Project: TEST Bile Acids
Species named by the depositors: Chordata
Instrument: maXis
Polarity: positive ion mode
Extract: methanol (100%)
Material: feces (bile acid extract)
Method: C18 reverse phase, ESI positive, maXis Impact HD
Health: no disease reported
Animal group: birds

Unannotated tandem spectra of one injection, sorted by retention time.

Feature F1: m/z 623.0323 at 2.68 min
```
540.0060|100.0
623.0314|99.5
477.9889|38.8
558.0169|30.4
475.9945|19.8
455.9884|19.3
393.9707|18.8
415.9736|14.2
541.0087|12.3
331.9529|11.2
413.9753|10.2
351.9625|8.0
289.9424|6.4
457.9826|5.4
478.9905|5.3
287.9454|4.2
```

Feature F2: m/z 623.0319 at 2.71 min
```
623.0311|100.0
540.0061|93.1
477.9896|34.4
558.0173|29.1
393.9705|21.6
475.9935|19.9
455.9871|15.9
415.9721|12.7
413.9787|12.2
541.0097|10.3
331.9544|9.8
351.9607|8.4
289.9433|6.0
457.9852|4.4
287.9474|4.1
353.9534|3.8
478.9852|3.6
```

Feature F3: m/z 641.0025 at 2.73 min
```
602.0265|100.0
603.0340|19.3
582.0143|14.4
562.0187|12.3
542.0085|11.5
167.9998|11.3
640.9989|9.5
244.0241|9.4
```

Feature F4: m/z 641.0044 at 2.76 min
```
602.0243|100.0
603.0332|42.3
640.9987|32.6
517.9987|23.6
604.0304|16.5
456.0007|9.7
354.9416|9.3
```

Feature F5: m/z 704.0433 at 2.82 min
```
644.0082|100.0
645.0208|27.7
602.0197|19.2
138.0570|8.3
287.0855|5.8
659.9796|5.5
686.0057|5.4
534.8143|5.3
584.1876|5.3
674.9602|5.2
```

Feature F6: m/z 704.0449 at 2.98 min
```
644.0083|100.0
645.0137|18.5
602.0169|6.6
646.0102|6.0
603.0159|5.3
471.5725|4.8
681.8307|4.2
```

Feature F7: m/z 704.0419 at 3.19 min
```
644.0093|100.0
645.0184|12.6
602.0245|8.6
602.0544|8.4
698.0001|5.0
635.9797|4.9
701.3678|4.6
501.0096|4.6
```

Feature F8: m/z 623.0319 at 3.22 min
```
623.0321|100.0
540.0065|92.2
477.9902|37.0
558.0158|31.1
475.9937|21.1
393.9704|19.7
455.9889|17.2
413.9756|14.8
415.9742|13.9
541.0087|11.0
331.9543|8.7
351.9598|7.7
457.9807|5.3
289.9434|4.8
395.9662|4.4
353.9546|4.1
478.9882|3.8
559.0188|3.7
```

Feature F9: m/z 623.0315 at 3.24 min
```
623.0322|100.0
540.0060|99.8
477.9898|34.8
558.0168|33.7
475.9932|22.2
393.9703|20.0
455.9868|19.6
413.9773|13.5
415.9718|12.2
541.0073|10.4
331.9557|9.8
457.9836|7.0
351.9590|6.7
289.9435|5.7
478.9916|4.6
559.0190|4.3
373.9647|4.0
395.9672|3.9
353.9560|3.9
```

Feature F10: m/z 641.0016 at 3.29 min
```
602.0226|100.0
582.0124|17.0
603.0254|12.9
540.0063|8.8
518.0138|8.3
517.9935|6.1
602.1628|5.9
```

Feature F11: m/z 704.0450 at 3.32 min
```
644.0165|100.0
645.0131|24.4
602.0230|14.6
622.0345|5.7
582.0286|5.5
572.9185|5.3
```

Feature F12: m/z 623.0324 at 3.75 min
```
540.0062|100.0
623.0316|95.8
477.9890|33.8
558.0172|33.7
475.9934|21.0
455.9875|18.6
393.9707|18.1
415.9716|12.8
413.9762|12.6
541.0083|11.0
331.9544|10.8
351.9598|7.5
289.9441|5.6
457.9826|5.6
333.9515|4.5
373.9634|4.5
353.9547|4.2
290.9269|4.1
291.9397|4.1
395.9682|3.8
329.9586|3.6
478.9863|3.5
```

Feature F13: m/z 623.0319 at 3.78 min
```
540.0056|100.0
623.0310|99.8
477.9884|40.0
558.0164|33.7
475.9929|21.6
393.9709|20.8
455.9884|18.6
413.9771|14.2
415.9716|14.1
541.0089|12.3
331.9534|11.6
351.9596|8.5
457.9828|6.4
478.9887|5.5
287.9477|4.8
289.9430|4.6
395.9679|4.5
559.0207|4.4
333.9498|4.2
353.9556|3.9
373.9639|3.8
```

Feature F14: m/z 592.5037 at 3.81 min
```
592.5043|100.0
574.4958|26.3
157.1318|19.5
476.4117|14.1
174.1619|8.2
590.4864|7.7
575.4913|7.6
163.1507|3.9
209.0993|3.4
576.5055|3.2
126.0205|3.0
471.3115|3.0
477.4218|3.0
159.0978|2.9
231.0822|2.8
512.3887|2.8
101.1027|2.8
443.2623|2.8
237.1174|2.7
305.0132|2.7
```

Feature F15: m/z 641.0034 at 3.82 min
```
602.0217|100.0
582.0164|13.2
640.9963|11.9
603.0304|11.6
542.2507|11.5
454.9963|8.3
255.9931|7.9
559.3762|7.3
466.3170|7.1
257.1930|6.8
```

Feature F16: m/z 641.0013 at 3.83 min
```
602.0220|100.0
621.2740|12.4
603.0167|11.5
459.4726|9.0
592.4973|7.6
469.1826|6.8
```

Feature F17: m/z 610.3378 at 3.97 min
```
512.3712|100.0
490.3893|94.0
491.3934|36.6
513.3713|34.5
530.3847|31.6
423.3224|16.3
460.3824|11.8
482.3589|10.4
509.4045|10.2
142.9383|9.5
508.3960|9.4
532.3812|9.3
461.3847|8.7
383.3278|8.5
492.3872|8.1
531.3739|7.3
257.2240|7.0
530.4977|7.0
147.1188|7.0
283.2389|5.6
161.1289|5.5
175.1483|5.3
177.1679|5.3
494.3467|5.0
452.3696|4.7
215.1750|4.4
441.3258|4.4
568.2103|4.3
```

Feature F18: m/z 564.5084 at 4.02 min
```
564.5088|100.0
476.4026|23.6
129.1396|15.1
547.4865|13.0
493.4326|12.4
112.1127|8.6
449.3256|8.6
431.3074|8.3
397.3032|7.3
159.1139|7.2
343.2623|7.1
334.0419|6.1
548.4927|6.0
477.4012|5.7
413.3006|5.6
113.1198|5.5
197.1351|5.5
283.1802|4.7
231.1742|4.5
209.1204|4.3
277.1979|4.3
```

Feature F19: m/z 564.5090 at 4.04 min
```
564.5092|100.0
547.4886|23.4
476.4085|20.1
493.4409|16.3
477.4183|6.5
129.1369|6.4
494.4338|5.7
243.1730|5.6
112.1121|5.2
413.2976|5.0
395.2996|4.5
285.1920|4.0
187.1550|4.0
377.2689|3.9
191.0203|3.9
448.2880|3.8
```

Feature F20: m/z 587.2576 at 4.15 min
```
587.2571|100.0
491.3349|27.9
569.2499|10.7
492.3360|10.0
507.3051|6.4
473.3210|4.9
558.0136|4.5
489.2803|4.4
570.2410|4.3
518.2958|3.8
397.3063|3.0
508.3037|2.6
471.2677|2.6
197.1344|2.5
536.2985|2.5
469.2438|2.3
159.1142|2.3
255.2148|2.3
547.2798|2.2
551.2292|2.2
265.2162|2.1
267.1705|2.1
415.3256|2.1
365.2808|2.1
379.3090|1.9
277.1988|1.9
500.7239|1.9
456.3242|1.9
```

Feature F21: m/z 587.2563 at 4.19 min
```
587.2545|100.0
569.2504|5.3
491.3326|5.3
489.2927|4.2
471.2827|2.3
473.3226|2.2
558.0144|2.1
570.2501|2.0
507.3118|1.9
551.2297|1.5
415.3264|1.4
453.2707|1.3
584.2397|1.3
508.3127|1.2
455.3040|1.2
494.0083|1.1
253.1987|1.1
469.2503|1.1
474.3350|1.1
508.3921|1.1
571.2322|1.1
493.3473|1.0
367.3013|1.0
487.2554|1.0
526.7548|0.9
397.3060|0.9
379.3037|0.9
534.2189|0.9
```

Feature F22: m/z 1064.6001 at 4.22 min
```
462.2663|100.0
480.2776|49.2
498.2879|37.1
463.2684|30.8
481.2791|17.5
516.2993|15.9
499.2897|13.7
337.2528|11.7
464.2677|6.5
517.3060|5.0
984.6430|4.6
338.2571|3.9
482.2770|3.5
985.6594|2.6
500.2908|2.5
433.3258|2.3
518.2994|2.1
```

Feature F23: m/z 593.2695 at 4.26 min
```
593.2714|100.0
142.9377|24.3
473.3268|18.0
572.2549|12.4
554.2446|7.9
591.4755|6.3
144.9374|5.7
474.3224|4.7
555.2507|4.5
591.2184|4.2
160.9471|4.0
400.1406|3.7
122.0927|3.4
274.9959|3.4
```

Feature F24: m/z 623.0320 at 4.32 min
```
623.0313|100.0
540.0054|92.0
477.9889|33.3
558.0153|29.3
393.9691|18.6
475.9921|18.3
455.9873|16.0
413.9751|13.0
541.0088|12.0
415.9719|11.3
331.9552|9.0
351.9585|7.7
289.9419|5.2
457.9835|4.4
395.9691|4.3
478.9892|3.6
```

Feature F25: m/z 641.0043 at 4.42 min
```
602.0182|100.0
619.2862|47.6
593.2656|23.9
575.2329|20.0
620.2849|20.0
540.4982|19.4
123.0403|17.1
640.9982|16.8
518.0136|15.7
539.9896|14.8
576.2046|14.8
576.2615|14.1
622.0299|13.0
148.0012|12.5
516.2054|12.3
212.0446|12.1
420.9858|12.1
560.1182|12.1
208.1466|11.9
```

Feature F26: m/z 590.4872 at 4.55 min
```
590.4871|100.0
155.1182|98.9
156.1239|9.4
127.0873|7.4
172.1472|4.3
98.0590|2.1
```

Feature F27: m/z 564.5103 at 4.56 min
```
564.5101|100.0
493.4379|16.9
547.4766|16.8
476.4146|11.5
112.1144|11.2
477.4215|8.9
494.4394|6.2
129.1378|5.2
429.3347|4.7
119.0861|4.6
450.3390|4.6
95.0886|4.5
495.4328|4.5
```

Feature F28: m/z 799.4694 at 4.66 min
```
497.2934|100.0
479.2816|67.8
461.2733|40.7
417.3363|37.7
399.3244|28.7
498.2966|25.6
418.3383|18.3
480.2901|16.9
381.3169|12.6
499.2971|11.3
400.3287|9.2
462.2721|8.7
481.2838|5.1
419.3493|3.8
382.3148|3.2
363.3038|3.1
243.1758|2.9
463.2726|2.5
```

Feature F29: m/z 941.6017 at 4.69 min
```
417.3363|100.0
497.2941|66.3
479.2838|52.0
399.3250|42.0
461.2722|32.2
498.2966|22.8
418.3403|20.9
480.2836|18.5
381.3105|13.5
400.3289|13.2
462.2744|9.3
481.2923|5.6
431.2784|5.0
499.2936|4.7
419.3419|4.0
363.2980|3.4
382.3230|2.7
463.2613|2.5
622.0291|2.4
401.3224|2.1
355.2725|2.1
```

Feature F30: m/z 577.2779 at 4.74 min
```
577.2784|100.0
142.9371|19.2
455.3153|16.7
148.0044|15.0
453.2977|11.3
504.3128|10.9
526.2900|10.3
562.3162|9.0
575.2508|8.1
133.9721|6.8
129.1043|6.7
544.3137|6.5
379.3051|6.0
369.0535|5.1
341.2419|5.0
373.2056|4.9
185.0081|4.8
505.3253|4.8
```

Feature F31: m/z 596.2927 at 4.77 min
```
596.2915|100.0
578.2822|12.1
562.3165|4.0
579.2822|3.4
560.2763|3.2
526.2935|3.2
468.2641|2.2
401.1557|2.1
292.0675|2.1
485.1969|2.0
148.0037|1.8
471.3012|1.8
165.0551|1.7
153.1242|1.7
578.3576|1.7
```

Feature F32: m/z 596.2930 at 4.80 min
```
596.2916|100.0
578.2788|13.5
573.1951|2.7
579.2956|2.6
594.2818|2.3
560.2792|1.9
561.2657|1.7
307.2177|1.6
515.3713|1.6
497.2610|1.5
545.3134|1.5
209.1869|1.5
160.9158|1.5
```

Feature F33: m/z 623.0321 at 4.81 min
```
540.0055|100.0
623.0322|92.4
558.0167|32.5
477.9890|31.0
393.9705|21.8
475.9928|21.1
455.9871|17.7
415.9725|12.6
413.9761|12.2
331.9530|10.4
541.0107|10.3
351.9593|8.6
289.9419|6.5
457.9828|6.0
353.9541|4.7
478.9841|4.2
395.9664|3.8
333.9489|3.7
269.9377|3.7
329.9581|3.6
287.9485|3.4
349.9648|3.4
559.0187|3.4
373.9644|3.4
```

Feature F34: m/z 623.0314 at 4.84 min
```
540.0059|100.0
623.0314|98.2
477.9891|36.8
558.0168|31.9
393.9699|20.4
455.9870|20.2
475.9940|20.0
415.9727|13.1
413.9781|12.8
331.9539|10.2
541.0076|10.2
351.9606|7.1
457.9832|6.4
353.9561|5.6
289.9424|5.3
395.9647|4.6
373.9652|4.4
291.9397|4.1
269.9373|4.0
290.9265|3.9
329.9565|3.6
```

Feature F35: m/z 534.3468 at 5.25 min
```
383.3288|100.0
401.3402|91.5
402.3438|41.4
147.1153|26.1
213.1647|24.4
255.2122|24.2
161.1345|21.7
463.2863|21.0
365.3221|17.5
231.1740|14.7
384.3293|14.7
481.2957|12.4
355.1894|11.0
245.1879|10.8
145.0989|10.5
107.0827|10.2
381.2059|9.9
257.2299|9.8
271.2418|9.1
227.1804|9.0
219.1823|8.7
275.2390|8.7
159.1217|7.9
257.1862|7.7
199.1463|7.5
187.1549|7.3
464.2839|7.2
215.1786|7.0
```

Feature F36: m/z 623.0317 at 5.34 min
```
540.0057|100.0
623.0324|88.0
477.9896|34.0
558.0166|32.0
393.9697|21.0
475.9926|19.3
455.9882|16.6
415.9723|12.7
413.9771|10.9
541.0104|10.0
331.9537|10.0
289.9432|6.2
351.9596|6.1
457.9838|4.8
478.9896|4.7
287.9483|4.5
353.9563|4.4
395.9679|4.1
559.0169|3.9
329.9575|3.9
311.9462|3.8
269.9386|3.7
373.9607|3.5
125.9920|3.3
```

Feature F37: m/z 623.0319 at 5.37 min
```
623.0323|100.0
540.0059|99.6
477.9888|39.7
558.0168|34.2
475.9931|24.3
393.9702|22.3
455.9879|21.1
413.9774|15.8
415.9733|15.5
541.0098|11.4
331.9548|10.5
351.9598|10.1
289.9432|7.8
457.9814|5.6
478.9876|5.4
290.9267|4.9
353.9554|4.7
329.9579|4.2
291.9408|4.1
395.9702|4.1
333.9485|4.0
287.9467|3.9
```

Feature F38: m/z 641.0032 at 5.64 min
```
602.0248|100.0
603.0355|53.7
508.2961|31.8
397.3087|31.0
```

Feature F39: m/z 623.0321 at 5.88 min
```
540.0064|100.0
623.0320|92.9
477.9889|34.9
558.0159|29.9
393.9700|19.5
455.9869|17.9
475.9933|17.5
413.9763|13.1
415.9724|11.5
331.9538|10.3
541.0079|9.3
351.9610|6.9
289.9435|6.7
457.9825|5.8
478.9885|4.9
353.9583|4.6
559.0186|4.5
329.9578|4.0
373.9671|3.8
287.9476|3.5
```

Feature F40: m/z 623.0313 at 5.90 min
```
540.0062|100.0
623.0320|92.7
477.9896|38.4
558.0170|31.3
393.9706|24.9
475.9935|19.1
455.9877|16.1
415.9740|13.3
413.9779|11.7
331.9541|9.5
541.0104|9.2
351.9603|7.7
289.9438|5.9
457.9874|5.2
353.9560|5.1
287.9478|4.5
373.9626|4.1
269.9382|4.0
349.9626|3.5
395.9639|3.4
478.9844|3.4
125.9912|3.4
```

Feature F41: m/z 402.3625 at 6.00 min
```
283.2642|100.0
284.2681|15.8
115.9582|13.1
269.9420|10.2
133.9718|9.1
400.3451|7.1
125.9926|6.1
97.0671|6.0
374.2493|5.9
113.9649|5.7
139.0038|5.6
118.9730|5.4
```

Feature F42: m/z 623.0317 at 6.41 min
```
623.0320|100.0
540.0071|98.8
477.9904|35.0
558.0176|33.1
475.9939|22.9
393.9709|20.4
455.9862|17.0
415.9727|14.3
413.9752|14.2
541.0078|11.6
331.9537|10.9
351.9594|8.6
289.9435|5.9
457.9818|5.7
478.9905|5.5
333.9496|4.7
353.9546|4.7
373.9621|4.3
287.9491|3.8
395.9674|3.8
329.9570|3.7
269.9367|3.7
559.0208|3.7
291.9398|3.6
```

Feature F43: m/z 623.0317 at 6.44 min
```
540.0060|100.0
623.0309|89.6
477.9899|38.1
558.0148|33.1
475.9941|24.1
393.9698|22.2
455.9864|21.5
413.9770|16.2
541.0075|11.9
415.9724|11.2
331.9544|10.7
351.9599|9.5
289.9450|8.4
353.9562|5.1
457.9830|4.8
373.9640|4.8
287.9467|4.7
311.9447|4.6
291.9394|4.6
395.9666|4.1
269.9364|4.0
478.9842|3.7
391.9725|3.6
290.9290|3.5
```

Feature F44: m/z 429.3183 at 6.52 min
```
429.3181|100.0
311.2922|18.2
312.2978|4.5
324.3320|1.6
292.1102|1.1
325.3306|1.1
333.0079|1.0
95.0891|1.0
372.1873|0.9
251.1309|0.9
```

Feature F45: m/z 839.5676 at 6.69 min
```
839.5690|100.0
184.0789|6.9
261.0563|4.4
357.2125|4.3
507.6769|3.5
```

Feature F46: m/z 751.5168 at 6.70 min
```
751.5177|100.0
184.0730|4.6
133.0856|1.2
177.1121|1.1
711.9191|0.8
185.0800|0.8
178.1113|0.7
749.5826|0.7
```

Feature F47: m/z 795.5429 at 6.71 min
```
795.5412|100.0
184.0733|6.1
178.1180|1.9
133.0879|1.7
729.9404|1.5
178.0414|1.4
731.9477|1.4
690.3621|1.3
265.9921|1.2
493.0212|1.2
```

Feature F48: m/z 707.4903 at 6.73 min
```
707.4915|100.0
184.0750|1.9
177.1146|0.7
185.0747|0.6
645.0246|0.5
```

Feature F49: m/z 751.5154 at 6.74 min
```
751.5195|100.0
184.0727|7.8
185.0753|2.7
361.2086|2.4
133.0866|2.3
175.1558|2.1
250.1490|2.1
477.9995|1.9
```

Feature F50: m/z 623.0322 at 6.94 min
```
540.0063|100.0
623.0321|96.1
477.9896|40.0
558.0183|29.4
475.9946|22.2
393.9711|20.0
455.9880|19.3
413.9767|14.1
415.9720|13.5
331.9554|11.2
541.0119|10.4
351.9599|7.6
289.9438|5.2
457.9832|4.8
353.9558|4.4
125.9921|4.3
478.9833|4.3
290.9261|4.2
559.0212|4.1
391.9747|3.9
333.9472|3.9
269.9392|3.7
```

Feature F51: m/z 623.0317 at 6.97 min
```
540.0062|100.0
623.0322|96.2
477.9892|39.7
558.0173|31.4
475.9928|23.2
393.9707|20.3
455.9879|17.7
413.9753|15.9
415.9718|15.6
331.9521|10.6
541.0092|9.9
351.9604|9.8
289.9435|8.3
457.9823|6.8
395.9667|5.7
353.9557|5.5
269.9410|5.2
287.9471|4.5
311.9471|4.4
333.9499|4.1
478.9890|4.0
245.9369|3.8
329.9557|3.8
373.9645|3.7
```
